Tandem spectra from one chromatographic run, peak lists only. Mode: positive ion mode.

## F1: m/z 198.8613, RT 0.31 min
157.9995	11
82.9422	59
80.9476	100

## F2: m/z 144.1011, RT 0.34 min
144.1030	100
134.9778	8
125.9868	21
109.0298	11
99.0440	8

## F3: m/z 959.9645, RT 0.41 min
959.9633	100
957.9995	11
922.0155	7
868.5918	6
845.1722	6
780.7214	6
615.3248	8
470.9465	6
297.0408	6
96.9208	7

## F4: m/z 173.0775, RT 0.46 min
173.0780	100
167.9510	13
162.0086	11
151.9422	9
143.9966	8
140.0798	7
133.9092	6
125.9858	18
87.0413	7
84.9584	8

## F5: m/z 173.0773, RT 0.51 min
173.0791	100
162.0098	7
154.9398	14
149.9290	7
144.9987	10
132.1402	9
120.9697	14
90.9484	7
84.9554	15
82.0234	7

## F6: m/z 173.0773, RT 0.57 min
173.0797	100
161.9959	7
149.9396	7
143.9912	7
140.9776	8
129.9788	12
125.9849	11
112.0905	8
102.9722	7
84.9597	21

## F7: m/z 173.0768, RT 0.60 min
173.0784	100
162.0057	16
155.9734	9
150.0108	20
149.9315	8
145.9729	9
131.9274	11
126.9856	9
125.9845	41
85.9610	9

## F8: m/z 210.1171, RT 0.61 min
201.0020	8
191.0846	8
168.9275	13
133.1116	5
133.0843	13
132.0993	100
116.9595	12
98.9737	10
86.0966	44

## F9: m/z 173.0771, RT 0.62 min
173.0771	100
162.0062	13
155.9700	9
150.0074	13
144.9989	12
131.0280	19
125.9863	18
102.9689	9
101.0039	9
84.9595	27

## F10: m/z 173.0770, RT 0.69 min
173.0784	100
144.0015	16
138.9828	11
130.9874	10
128.9858	10
126.9807	10
125.9788	20
113.9387	13
102.9696	9
84.9593	25

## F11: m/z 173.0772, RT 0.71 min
173.0766	100
162.0067	23
150.0116	36
144.0260	13
138.9822	11
125.9863	21
120.9814	8
110.0083	10
86.9552	9
84.9590	27

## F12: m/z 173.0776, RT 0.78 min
173.0767	100
166.9893	8
161.9984	10
161.0288	11
154.9655	10
148.9780	10
143.9954	35
125.9855	15
102.9688	8
84.9604	16

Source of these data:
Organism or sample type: Mus musculus
Instrument: maXis
This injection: health: autism spectrum disorder model
Title: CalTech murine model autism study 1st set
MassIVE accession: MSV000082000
